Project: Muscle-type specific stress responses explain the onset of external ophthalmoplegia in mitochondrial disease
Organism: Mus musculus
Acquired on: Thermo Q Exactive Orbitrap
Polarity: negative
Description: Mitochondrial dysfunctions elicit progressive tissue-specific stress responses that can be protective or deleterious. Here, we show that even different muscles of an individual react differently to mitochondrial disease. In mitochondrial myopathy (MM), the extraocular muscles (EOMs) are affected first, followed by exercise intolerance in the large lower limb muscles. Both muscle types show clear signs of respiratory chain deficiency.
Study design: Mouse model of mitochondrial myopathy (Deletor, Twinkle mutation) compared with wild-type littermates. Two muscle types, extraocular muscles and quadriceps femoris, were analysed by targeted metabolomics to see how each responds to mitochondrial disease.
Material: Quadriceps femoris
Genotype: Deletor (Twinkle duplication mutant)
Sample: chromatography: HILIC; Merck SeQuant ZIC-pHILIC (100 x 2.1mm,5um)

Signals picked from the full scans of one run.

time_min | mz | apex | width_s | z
10.28 | 344.033 | 3.3e6 | 10 | -
10.28 | 59.014 | 3.0e6 | 70 | -
10.28 | 613.163 | 1.0e6 | 7 | -
10.28 | 272.089 | 4.1e5 | 9 | -
10.28 | 143.108 | 3.5e5 | 15 | -
10.30 | 131.046 | 4.7e6 | 10 | -
10.30 | 346.030 | 4.5e5 | 8 | -
10.32 | 95.986 | 1.9e6 | 16 | -
10.32 | 263.009 | 1.3e6 | 7 | -
10.32 | 131.001 | 1.3e6 | 8 | -
10.32 | 324.094 | 1.1e6 | 8 | -
10.32 | 188.057 | 8.9e5 | 7 | -
10.32 | 145.051 | 8.2e5 | 9 | -
10.32 | 169.002 | 4.3e5 | 6 | -
10.34 | 116.960 | 3.6e6 | 15 | -
10.34 | 255.110 | 1.3e6 | 9 | -
10.34 | 161.046 | 1.2e6 | 9 | -
10.34 | 195.051 | 1.0e6 | 10 | -
10.34 | 198.905 | 6.6e5 | 10 | -
10.34 | 141.974 | 2.4e5 | 14 | -
10.34 | 239.115 | 2.3e5 | 9 | -
10.36 | 139.976 | 2.7e6 | 15 | -
10.36 | 160.950 | 2.2e6 | 13 | -
10.36 | 72.970 | 5.0e5 | 16 | -
10.38 | 60.988 | 2.0e6 | 15 | -
10.38 | 59.997 | 3.2e5 | 28 | -
10.40 | 62.013 | 3.5e5 | 7 | -
10.41 | 110.986 | 2.5e6 | 8 | -
10.43 | 128.035 | 2.8e6 | 6 | -
10.43 | 263.055 | 2.7e6 | 14 | 1
10.43 | 78.959 | 9.2e5 | 8 | -
10.45 | 184.002 | 3.2e6 | 8 | -
10.45 | 350.115 | 1.0e6 | 10 | -
10.45 | 80.965 | 6.7e5 | 44 | -
10.45 | 325.056 | 5.5e5 | 12 | -
10.45 | 337.092 | 5.2e5 | 6 | -
10.45 | 244.059 | 4.7e5 | 13 | -
10.45 | 91.022 | 4.0e5 | 86 | -
10.45 | 331.055 | 3.2e5 | 5 | -
10.47 | 181.110 | 1.5e6 | 9 | -
10.47 | 154.062 | 1.5e6 | 10 | -
10.47 | 489.162 | 1.0e6 | 8 | -
10.47 | 410.109 | 9.5e5 | 9 | -
10.47 | 102.057 | 7.9e5 | 10 | -
10.47 | 121.041 | 7.3e5 | 36 | -
10.47 | 204.052 | 4.4e5 | 5 | -
10.49 | 372.153 | 1.2e6 | 8 | -
10.51 | 225.111 | 9.7e5 | 6 | -
10.51 | 60.011 | 6.3e5 | 9 | -
10.51 | 62.013 | 3.9e5 | 9 | -
10.51 | 225.085 | 3.6e5 | 7 | -
10.53 | 60.996 | 3.0e6 | 9 | -
10.53 | 226.097 | 1.8e6 | 12 | -
10.53 | 440.156 | 8.2e5 | 6 | -
10.53 | 225.008 | 4.1e5 | 10 | -
10.53 | 89.002 | 3.4e5 | 49 | -
10.55 | 214.049 | 2.7e6 | 10 | -
10.55 | 175.061 | 6.6e5 | 8 | -
10.59 | 60.980 | 4.6e6 | 7 | -
10.61 | 114.056 | 3.8e5 | 14 | -
10.61 | 135.066 | 2.8e5 | 16 | -
10.63 | 160.062 | 7.2e5 | 8 | -
10.63 | 560.081 | 5.8e5 | 8 | -
10.65 | 104.036 | 5.5e6 | 8 | -
10.65 | 94.981 | 1.3e6 | 55 | -
10.67 | 130.051 | 1.1e6 | 9 | -
10.67 | 73.030 | 5.5e5 | 13 | -
10.69 | 166.054 | 5.1e5 | 24 | -
10.69 | 72.009 | 3.2e5 | 10 | -
10.69 | 114.020 | 3.0e5 | 6 | -
10.71 | 60.998 | 1.9e6 | 12 | -
10.72 | 80.975 | 3.9e6 | 3 | -
10.72 | 516.157 | 4.8e5 | 6 | -
10.72 | 195.051 | 3.8e5 | 9 | -
10.74 | 74.025 | 7.4e6 | 9 | -
10.74 | 60.988 | 2.3e6 | 17 | -
10.74 | 131.035 | 1.8e6 | 9 | -
10.74 | 474.147 | 9.8e5 | 5 | -
10.74 | 117.020 | 7.3e5 | 9 | -
10.76 | 191.020 | 2.7e6 | 12 | -
10.76 | 487.100 | 1.9e6 | 8 | -
10.76 | 169.986 | 5.6e5 | 5 | -
10.78 | 423.091 | 2.3e6 | 9 | 1
10.78 | 216.099 | 7.3e5 | 9 | -
10.80 | 209.030 | 1.1e6 | 10 | -
10.80 | 71.014 | 5.4e5 | 28 | -
10.80 | 158.952 | 2.8e5 | 5 | -
10.82 | 162.957 | 4.6e6 | 9 | -
10.82 | 131.083 | 3.5e6 | 9 | -
10.82 | 252.988 | 1.6e6 | 7 | -
10.82 | 87.009 | 7.6e5 | 34 | -
10.82 | 256.070 | 6.2e5 | 7 | -
10.82 | 513.123 | 5.2e5 | 6 | -
10.82 | 505.073 | 4.4e5 | 5 | -
10.82 | 273.002 | 3.8e5 | 9 | -
10.82 | 291.012 | 3.6e5 | 8 | -
10.82 | 256.237 | 2.7e5 | 9 | -
10.84 | 174.089 | 8.1e6 | 11 | 1
10.84 | 78.959 | 1.6e6 | 11 | -
10.84 | 244.939 | 4.9e5 | 7 | -
10.84 | 227.202 | 1.9e5 | 5 | -
10.86 | 60.980 | 5.3e6 | 6 | -
10.86 | 101.025 | 9.2e5 | 22 | -
10.86 | 310.994 | 7.9e5 | 7 | -
10.88 | 224.024 | 1.1e6 | 9 | -
10.88 | 571.129 | 6.4e5 | 8 | -
10.88 | 302.534 | 3.7e5 | 7 | -
10.88 | 401.026 | 2.5e5 | 6 | -
10.90 | 60.988 | 1.9e6 | 7 | -
10.90 | 405.011 | 7.2e5 | 8 | -
10.90 | 300.049 | 5.8e5 | 7 | -
10.90 | 103.041 | 3.8e5 | 14 | -
10.92 | 161.046 | 4.9e6 | 23 | 1
10.92 | 166.029 | 1.1e6 | 9 | -
10.92 | 313.045 | 5.1e5 | 8 | -
10.92 | 211.001 | 4.6e5 | 9 | -
10.94 | 323.029 | 7.6e6 | 9 | 1
10.94 | 606.075 | 7.9e5 | 9 | -
10.96 | 60.981 | 7.1e6 | 8 | -
10.96 | 341.109 | 5.7e6 | 22 | 1
10.96 | 59.014 | 2.9e6 | 49 | -
10.96 | 179.056 | 2.0e6 | 21 | -
10.96 | 221.067 | 1.3e6 | 19 | -
10.96 | 143.035 | 4.9e5 | 23 | -
10.96 | 115.040 | 4.4e5 | 27 | -
10.96 | 665.147 | 3.3e5 | 6 | -
10.96 | 102.057 | 2.5e5 | 20 | -
10.98 | 134.047 | 6.2e5 | 11 | -
11.00 | 147.030 | 7.7e6 | 4 | -
11.00 | 61.005 | 2.0e6 | 7 | -
11.00 | 281.088 | 6.3e5 | 20 | -
11.02 | 117.020 | 4.2e6 | 4 | -
11.04 | 96.970 | 8.5e5 | 19 | -
11.04 | 154.062 | 8.5e5 | 11 | -
11.04 | 228.028 | 5.9e5 | 11 | -
11.04 | 263.077 | 5.3e5 | 16 | -
11.08 | 129.020 | 3.4e6 | 8 | -
11.08 | 689.160 | 1.4e6 | 7 | -
11.08 | 73.030 | 9.2e5 | 11 | -
11.08 | 384.996 | 5.6e5 | 10 | -
11.08 | 243.028 | 2.8e5 | 6 | -
11.11 | 78.959 | 1.9e6 | 7 | -
11.11 | 256.236 | 4.7e5 | 11 | -
11.15 | 267.074 | 5.7e6 | 10 | 1
11.15 | 426.023 | 1.6e6 | 14 | -
11.15 | 774.074 | 4.2e5 | 6 | -
11.17 | 77.235 | 2.0e6 | 8 | -
11.17 | 96.970 | 1.8e6 | 7 | -
11.17 | 77.233 | 8.5e5 | 8 | -
11.17 | 133.014 | 7.0e5 | 9 | -
11.17 | 86.762 | 4.3e5 | 13 | -
11.17 | 77.346 | 4.2e5 | 6 | -
11.19 | 459.032 | 3.6e6 | 10 | -
11.19 | 135.031 | 2.5e6 | 10 | -
11.19 | 173.515 | 9.8e5 | 10 | -
11.19 | 138.980 | 6.2e5 | 12 | -
11.19 | 239.034 | 5.4e5 | 8 | -
11.21 | 488.059 | 7.5e5 | 6 | -
11.21 | 135.066 | 3.3e5 | 23 | -
11.23 | 347.062 | 1.6e6 | 14 | -
11.23 | 347.058 | 1.0e6 | 10 | -
11.23 | 347.210 | 5.8e5 | 12 | -
11.27 | 231.016 | 3.8e5 | 15 | -
11.27 | 211.002 | 3.7e5 | 8 | -
11.29 | 61.006 | 2.5e6 | 8 | -
11.29 | 140.012 | 2.4e6 | 9 | -
11.29 | 228.028 | 3.2e5 | 7 | -
11.33 | 59.014 | 3.0e6 | 45 | -
11.33 | 306.077 | 5.0e5 | 21 | -
11.35 | 145.014 | 2.0e6 | 8 | -
11.35 | 503.162 | 1.7e6 | 19 | 1
11.35 | 322.045 | 1.4e6 | 8 | -
11.37 | 445.017 | 5.6e6 | 8 | 1
11.37 | 326.989 | 3.7e6 | 8 | -
11.37 | 103.004 | 2.9e6 | 8 | -
11.37 | 333.060 | 3.7e5 | 7 | -
11.37 | 124.007 | 3.3e5 | 7 | -
11.39 | 542.993 | 1.6e6 | 8 | -
11.39 | 640.973 | 3.4e5 | 7 | -
11.41 | 61.006 | 7.9e6 | 8 | -
11.42 | 158.925 | 1.3e6 | 26 | -
11.42 | 179.056 | 4.2e5 | 8 | -
11.44 | 61.006 | 5.0e6 | 6 | -
11.46 | 699.119 | 9.3e5 | 11 | -
11.48 | 115.004 | 2.3e6 | 6 | -
11.48 | 601.140 | 1.8e6 | 14 | -
11.48 | 178.940 | 6.1e5 | 17 | -
11.50 | 174.947 | 5.8e5 | 34 | -
11.52 | 586.855 | 1.5e6 | 18 | -
11.54 | 196.951 | 1.7e6 | 26 | -
11.56 | 488.878 | 3.7e6 | 19 | -
11.56 | 230.991 | 3.6e6 | 11 | -
11.56 | 72.993 | 8.3e5 | 11 | -
11.56 | 187.002 | 7.2e5 | 27 | -
11.56 | 684.835 | 5.0e5 | 19 | -
11.60 | 133.055 | 1.4e6 | 12 | -
11.60 | 275.022 | 1.0e6 | 9 | -
11.62 | 294.928 | 9.2e5 | 25 | -
11.62 | 133.056 | 9.0e5 | 8 | -
11.62 | 266.968 | 5.7e5 | 12 | -
